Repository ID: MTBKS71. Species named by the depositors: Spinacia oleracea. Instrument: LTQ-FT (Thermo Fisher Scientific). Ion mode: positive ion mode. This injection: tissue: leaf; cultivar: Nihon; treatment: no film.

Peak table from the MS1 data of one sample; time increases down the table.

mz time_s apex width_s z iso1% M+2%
179.868 1123 1.6e4 9 - - -
269.799 1123 1.6e4 12 - - -
800.272 1123 1.5e4 9 - - -
368.558 1123 1.4e4 7 - - -
800.523 1123 1.3e4 9 - - -
345.518 1123 1.3e4 9 - - -
308.001 1123 1.2e4 16 - - -
154.173 1123 1.2e4 11 - - -
134.902 1123 1.1e4 16 - - -
134.901 1123 1.1e4 7 - - -
359.753 1123 1.0e4 12 - - -
614.282 1123 1.0e4 11 - - -
345.523 1123 9.6e3 9 - - -
368.545 1123 8.7e3 29 - - -
1048.843 1123 8.4e3 9 - - -
368.541 1123 8.4e3 35 - - -
614.258 1125 3.1e4 9 - - -
789.743 1125 3.0e4 11 - - -
552.820 1125 2.8e4 12 - - -
425.248 1125 2.2e4 11 - - -
368.551 1125 2.0e4 11 - - -
502.562 1125 1.8e4 16 - - -
609.266 1125 1.3e4 559 1 58 -
1157.359 1125 1.2e4 7 3 130 -
690.981 1125 7.9e3 28 - - -
327.108 1127 2.1e4 9 - - -
394.872 1127 2.0e4 16 - - -
1087.729 1128 2.2e4 7 - - -
552.811 1128 2.2e4 29 - - -
1381.970 1128 1.5e4 11 - - -
425.236 1130 8.9e3 20 - - -
756.897 1132 9.8e3 7 - - -
1054.386 1134 9.6e3 9 - - -
540.613 1135 2.9e4 64 1 18 -
719.625 1135 1.6e4 11 2 128 -
394.864 1135 1.5e4 29 - - -
575.901 1135 1.4e4 11 - - -
487.193 1135 1.1e4 7 - - -
719.875 1137 2.6e4 9 2 63 -
648.255 1137 2.5e4 9 - - -
471.187 1137 2.2e4 9 - - -
631.228 1137 2.1e4 8 - - -
576.102 1137 2.1e4 9 - - -
576.303 1137 1.9e4 9 - - -
641.173 1137 1.8e4 8 - - -
576.503 1137 1.0e4 8 - - -
308.001 1137 9.2e3 13 - - -
406.165 1141 2.4e4 24 - - -
921.345 1141 1.0e4 15 - - -
541.282 1143 1.1e4 41 - - -
1105.604 1143 1.1e4 11 - - -
789.729 1145 1.4e4 11 - - -
551.854 1145 8.0e3 15 - - -
614.857 1147 3.1e4 12 2 50 -
951.264 1147 2.8e4 9 1 47 -
236.184 1147 1.9e4 39 - - -
1067.472 1149 2.5e4 7 - - -
1067.806 1149 2.0e4 7 - - -
655.958 1149 1.4e4 10 - - -
698.377 1149 1.4e4 14 - - -
394.878 1149 1.3e4 9 - - -
697.877 1150 3.1e4 7 3 100 -
614.256 1150 3.0e4 12 - - -
691.036 1150 3.0e4 24 - - -
598.467 1150 2.9e4 7 - - -
552.832 1150 2.6e4 14 - - -
1105.632 1150 1.9e4 7 - - -
611.288 1150 1.8e4 401 - - -
546.800 1150 1.7e4 7 - - -
656.159 1150 1.5e4 12 - - -
837.452 1150 1.3e4 5 - - -
179.868 1150 1.1e4 8 - - -
368.553 1150 8.6e3 10 - - -
729.051 1150 8.5e3 12 - - -
347.808 1152 3.1e4 7 - - -
625.045 1152 2.5e4 12 - - -
614.214 1152 2.1e4 14 - - -
1043.629 1152 2.0e4 10 - - -
522.193 1152 2.0e4 5 - - -
460.681 1152 1.9e4 12 - - -
425.246 1152 1.8e4 22 - - -
598.324 1152 1.8e4 8 - - -
269.800 1152 1.8e4 16 - - -
460.666 1152 1.7e4 12 - - -
625.189 1152 1.7e4 10 - - -
359.739 1152 1.7e4 8 - - -
539.592 1152 1.6e4 9 - - -
269.803 1152 1.6e4 10 - - -
359.735 1152 1.6e4 10 - - -
690.988 1152 1.6e4 5 - - -
502.545 1152 1.6e4 10 - - -
521.708 1152 1.6e4 7 - - -
425.235 1152 1.5e4 12 - - -
624.902 1152 1.5e4 12 - - -
215.842 1152 1.4e4 8 - - -
598.754 1152 1.4e4 9 - - -
1044.295 1152 1.4e4 5 - - -
269.805 1152 1.4e4 12 - - -
215.841 1152 1.3e4 7 - - -
245.186 1152 1.3e4 12 - - -
694.169 1152 1.0e4 12 - - -
594.895 1152 9.2e3 8 - - -
625.474 1152 9.1e3 10 - - -
594.696 1154 3.1e4 8 - - -
1097.302 1154 3.0e4 9 - - -
921.334 1154 2.6e4 5 - - -
502.557 1154 2.6e4 5 - - -
425.241 1154 2.5e4 5 - - -
394.868 1154 2.4e4 7 - - -
460.677 1154 2.3e4 7 - - -
1184.442 1154 2.0e4 7 - - -
783.044 1154 1.8e4 7 - - -
539.601 1154 1.8e4 12 - - -
989.038 1154 1.6e4 7 - - -
359.731 1154 1.6e4 7 - - -
743.371 1154 1.5e4 7 - - -
988.371 1154 1.3e4 9 - - -
179.868 1154 1.3e4 7 - - -
728.885 1154 1.2e4 14 3 82 -
345.510 1154 1.2e4 7 - - -
539.611 1154 1.0e4 14 - - -
803.227 1155 2.3e4 7 - - -
1231.807 1155 2.2e4 7 - - -
1177.443 1155 2.0e4 7 - - -
693.969 1155 1.5e4 10 - - -
1177.776 1155 1.4e4 7 - - -
614.245 1157 1.9e4 17 - - -
582.277 1157 1.6e4 7 - - -
789.738 1157 1.6e4 19 - - -
309.998 1157 1.1e4 16 - - -
502.571 1159 1.3e4 33 - - -
394.892 1159 8.0e3 30 - - -
540.948 1161 2.5e4 61 - - -
833.237 1161 2.3e4 10 1 44 -
563.235 1161 1.3e4 6 - - -
1382.028 1161 1.2e4 12 - - -
469.354 1161 1.1e4 30 - - -
374.145 1163 2.6e4 10 - - -
1123.682 1163 1.3e4 26 1 67 -
988.472 1163 1.1e4 8 - - -
431.155 1163 9.0e3 12 - - -
614.263 1165 1.8e4 8 - - -
552.839 1165 1.5e4 24 - - -
394.886 1165 1.2e4 12 - - -
1024.714 1167 2.8e4 8 - - -
1024.048 1167 2.1e4 6 1 87 -
1025.382 1167 9.0e3 8 - - -
521.203 1169 2.3e4 8 - - -
388.213 1169 1.5e4 8 - - -
541.283 1169 1.0e4 21 - - -
1139.656 1169 9.8e3 54 1 68 -
1006.377 1171 1.7e4 8 3 153 -
302.124 1173 2.1e4 6 - - -
280.082 1173 1.6e4 11 - - -
552.809 1173 1.3e4 13 - - -
394.866 1173 9.8e3 8 - - -
768.790 1173 9.6e3 11 - - -
491.176 1173 8.4e3 13 - - -
732.472 1175 1.9e4 17 - - -
813.857 1175 1.4e4 11 - - -
609.219 1175 1.1e4 11 - - -
502.558 1175 1.1e4 13 - - -
309.998 1175 9.0e3 57 - - -
610.394 1175 8.5e3 15 - - -
732.371 1176 1.9e4 11 2 69 -
691.026 1176 1.7e4 15 - - -
813.747 1176 1.1e4 9 - - -
1007.719 1176 1.0e4 8 - - -
236.184 1178 2.1e4 17 - - -
486.219 1178 1.9e4 8 - - -
732.574 1178 1.5e4 11 - - -
827.013 1178 1.3e4 6 - - -
689.178 1178 8.8e3 8 - - -
266.233 1178 8.6e3 19 - - -
350.117 1180 2.2e4 43 - - -
819.222 1180 2.1e4 8 - - -
826.813 1180 1.3e4 8 - - -
536.198 1180 9.2e3 9 - - -
800.409 1180 8.8e3 13 - - -
357.119 1182 3.1e4 8 - - -
1021.381 1182 3.0e4 8 - - -
659.835 1182 2.5e4 9 3 90 -
813.635 1182 1.4e4 11 - - -
1025.392 1182 1.3e4 8 - - -
732.674 1182 9.5e3 13 - - -
811.192 1184 1.2e4 9 - - -
1205.522 1184 1.1e4 7 - - -
425.270 1186 2.4e4 13 - - -
502.590 1186 2.2e4 17 - - -
921.398 1186 2.1e4 15 - - -
1204.522 1186 1.6e4 9 2 104 -
308.001 1186 1.1e4 48 - - -
394.902 1186 8.8e3 11 - - -
263.070 1188 3.0e4 9 - - -
394.893 1188 2.7e4 13 - - -
395.114 1188 2.4e4 9 - - -
460.708 1188 2.4e4 11 - - -
921.255 1188 2.2e4 9 - - -
1226.431 1188 2.1e4 7 - - -
368.566 1188 1.7e4 7 - - -
263.409 1188 1.6e4 7 - - -
327.691 1188 1.4e4 17 - - -
345.531 1188 9.7e3 17 - - -
1397.487 1188 8.4e3 9 - - -
552.842 1189 2.9e4 9 - - -
394.885 1189 2.8e4 11 - - -
491.348 1189 2.8e4 7 - - -
502.584 1189 2.1e4 9 - - -
988.713 1189 1.8e4 15 - - -
425.263 1189 1.6e4 13 - - -
425.258 1191 3.2e4 9 - - -
867.106 1191 2.4e4 9 - - -
394.888 1191 2.3e4 33 - - -
394.875 1191 2.2e4 17 - - -
460.703 1191 1.7e4 19 - - -
514.745 1191 1.1e4 15 - - -
1105.635 1193 3.1e4 11 - - -
368.556 1193 2.9e4 9 - - -
345.522 1193 2.0e4 7 - - -
1000.287 1193 1.9e4 7 3 123 -
743.091 1193 1.8e4 9 - - -
215.843 1193 1.8e4 11 - - -
179.869 1193 1.7e4 11 - - -
325.198 1193 1.5e4 13 - - -
179.868 1193 1.4e4 11 - - -
215.840 1193 1.4e4 19 - - -
866.934 1193 1.4e4 9 - - -
502.577 1195 2.8e4 15 - - -
461.166 1195 2.2e4 7 - - -
743.235 1195 2.1e4 9 - - -
359.732 1195 2.1e4 11 - - -
539.598 1195 2.0e4 15 - - -
359.739 1195 2.0e4 15 - - -
500.533 1195 2.0e4 7 - - -
269.801 1195 1.9e4 17 - - -
269.804 1195 1.8e4 11 - - -
764.512 1195 1.7e4 6 - - -
134.902 1195 8.9e3 13 - - -
552.823 1197 2.8e4 23 - - -
1127.315 1197 2.5e4 8 - - -
502.566 1197 2.3e4 13 - - -
819.220 1197 2.3e4 8 - - -
921.353 1197 2.1e4 43 - - -
742.948 1197 2.0e4 9 - - -
460.688 1197 1.8e4 16 - - -
368.551 1197 1.4e4 21 - - -
691.013 1199 2.7e4 15 - - -
789.736 1199 2.7e4 14 - - -
552.814 1199 2.1e4 17 - - -
394.876 1199 2.0e4 16 - - -
394.869 1199 1.1e4 12 - - -
425.242 1199 9.6e3 14 - - -
1111.318 1199 9.3e3 10 - - -
515.247 1199 8.8e3 25 - - -
460.675 1199 8.0e3 16 - - -
540.948 1201 2.6e4 48 - - -
802.929 1201 9.2e3 10 3 200 -
249.206 1201 8.1e3 43 - - -
374.145 1203 2.6e4 10 - - -
988.475 1203 1.2e4 14 - - -
689.085 1205 2.5e4 12 - - -
803.431 1205 2.2e4 12 - - -
350.117 1205 2.1e4 14 - - -
357.119 1205 1.9e4 8 - - -
535.955 1205 1.8e4 12 - - -
730.257 1205 1.5e4 12 - - -
739.815 1205 1.4e4 8 - - -
689.229 1205 1.4e4 10 - - -
739.385 1205 1.4e4 10 - - -
602.449 1205 1.2e4 10 - - -
739.193 1205 1.2e4 13 3 102 -
647.463 1205 1.1e4 8 - - -
535.733 1205 9.0e3 8 3 111 -
688.368 1207 2.5e4 14 - - -
812.811 1207 2.1e4 12 - - -
739.012 1207 1.8e4 12 - - -
1123.682 1207 1.5e4 42 - - -
921.371 1207 1.5e4 30 - - -
789.770 1207 1.4e4 13 - - -
812.909 1207 1.3e4 12 - - -
859.931 1207 1.3e4 11 - - -
707.093 1207 1.2e4 19 - - -
803.764 1207 1.1e4 14 - - -
921.390 1207 9.6e3 18 - - -
647.501 1209 3.1e4 8 3 159 -
706.274 1209 2.9e4 8 - - -
863.666 1209 2.3e4 11 - - -
971.125 1209 2.1e4 15 - - -
971.251 1209 1.7e4 19 - - -
1105.637 1209 1.6e4 28 - - -
862.998 1209 1.6e4 13 - - -
777.598 1209 1.5e4 10 - - -
970.996 1209 1.4e4 15 2 115 -
597.848 1209 1.3e4 13 - - -
812.509 1209 1.2e4 12 2 61 -
1109.711 1209 9.5e3 15 - - -
970.747 1209 9.0e3 10 - - -
648.086 1211 3.2e4 11 - - -
863.110 1211 2.5e4 15 3 105 -
777.500 1211 2.0e4 13 - - -
707.001 1211 1.5e4 19 - - -
860.055 1211 1.3e4 11 - - -
970.870 1211 1.3e4 15 2 84 -
598.233 1211 1.2e4 19 - - -
764.495 1211 1.0e4 11 3 128 -
971.625 1211 1.0e4 12 - - -
688.347 1211 9.7e3 13 - - -
551.353 1211 9.3e3 48 - - -
541.281 1211 8.9e3 13 - - -
641.220 1212 2.9e4 9 - - -
597.924 1212 2.5e4 9 - - -
691.010 1212 2.2e4 13 - - -
614.233 1212 1.9e4 11 - - -
738.920 1212 1.8e4 16 - - -
764.607 1212 1.7e4 13 - - -
598.079 1212 1.6e4 13 - - -
776.794 1212 1.4e4 16 - - -
502.559 1212 1.3e4 9 - - -
425.248 1212 1.2e4 79 - - -
368.545 1212 8.4e3 15 - - -
812.710 1212 8.3e3 21 - - -
580.262 1214 2.6e4 7 - - -
863.544 1214 1.4e4 13 - - -
598.002 1214 1.4e4 17 - - -
764.941 1214 1.0e4 13 - - -
860.432 1214 8.0e3 19 - - -
579.146 1216 3.1e4 8 3 54 -
695.174 1216 3.0e4 9 - - -
868.214 1216 2.4e4 8 - - -
411.129 1216 2.4e4 9 - - -
579.312 1216 2.0e4 9 - - -
446.166 1216 1.6e4 7 - - -
1124.686 1216 1.3e4 40 1 41 -
680.225 1218 1.6e4 8 - - -
832.872 1218 8.6e3 9 - - -
552.839 1222 1.5e4 21 - - -
469.354 1222 1.2e4 40 - - -
394.883 1222 1.2e4 15 - - -
649.247 1224 2.8e4 7 - - -
714.774 1224 2.2e4 15 - - -
892.336 1224 1.8e4 13 2 159 -
1105.616 1224 1.4e4 19 - - -
595.395 1224 1.4e4 19 - - -
982.700 1224 1.3e4 15 3 113 -
793.413 1226 3.2e4 15 3 159 -
714.072 1226 2.9e4 17 2 135 -
793.970 1226 2.2e4 15 - - -
1020.101 1226 2.1e4 13 - - -
595.645 1226 1.9e4 15 - - -
1020.385 1226 1.7e4 15 - - -
308.001 1226 1.1e4 19 - - -
892.210 1226 8.6e3 11 - - -
649.794 1227 3.3e4 11 - - -
649.885 1227 2.3e4 9 - - -
371.207 1227 2.3e4 7 - - -
595.562 1227 2.3e4 11 - - -
895.882 1227 1.9e4 7 - - -
793.301 1227 1.8e4 15 - - -
595.478 1227 1.7e4 11 - - -
893.092 1227 1.7e4 15 - - -
1019.952 1227 1.7e4 15 - - -
1139.656 1227 1.3e4 38 - - -
266.233 1227 8.7e3 15 - - -
1020.531 1227 8.7e3 11 - - -
549.673 1227 8.0e3 19 - - -
549.594 1227 8.0e3 13 - - -
611.289 1229 1.6e4 25 - - -
1020.239 1229 1.6e4 9 - - -
595.729 1229 1.6e4 15 - - -
893.216 1229 1.5e4 11 - - -
1019.815 1229 1.3e4 13 - - -
649.156 1229 1.2e4 11 - - -
713.972 1229 1.2e4 11 - - -
368.557 1229 1.1e4 24 - - -
425.267 1229 8.8e3 22 - - -
812.412 1229 8.4e3 24 - - -
691.035 1231 2.4e4 24 - - -
552.831 1231 2.1e4 22 - - -
1171.339 1231 1.7e4 7 - - -
794.191 1231 1.4e4 13 - - -
714.675 1231 1.2e4 10 - - -
549.750 1231 1.1e4 11 - - -
381.036 1231 1.0e4 34 - - -
874.372 1233 2.6e4 8 - - -
874.122 1233 2.2e4 8 - - -
494.160 1233 1.5e4 8 - - -
714.873 1233 1.4e4 13 - - -
541.282 1233 1.2e4 27 - - -
863.622 1235 2.6e4 8 - - -
863.122 1235 1.4e4 6 - - -
1120.733 1235 1.1e4 42 - - -
687.179 1237 3.2e4 6 - - -
589.193 1239 1.8e4 8 - - -
610.271 1239 1.2e4 8 - - -
368.543 1241 1.2e4 17 - - -
269.139 1241 1.1e4 11 - - -
266.233 1241 8.8e3 13 - - -
552.822 1243 2.7e4 21 - - -
394.878 1243 1.8e4 23 - - -
394.881 1243 1.7e4 33 - - -
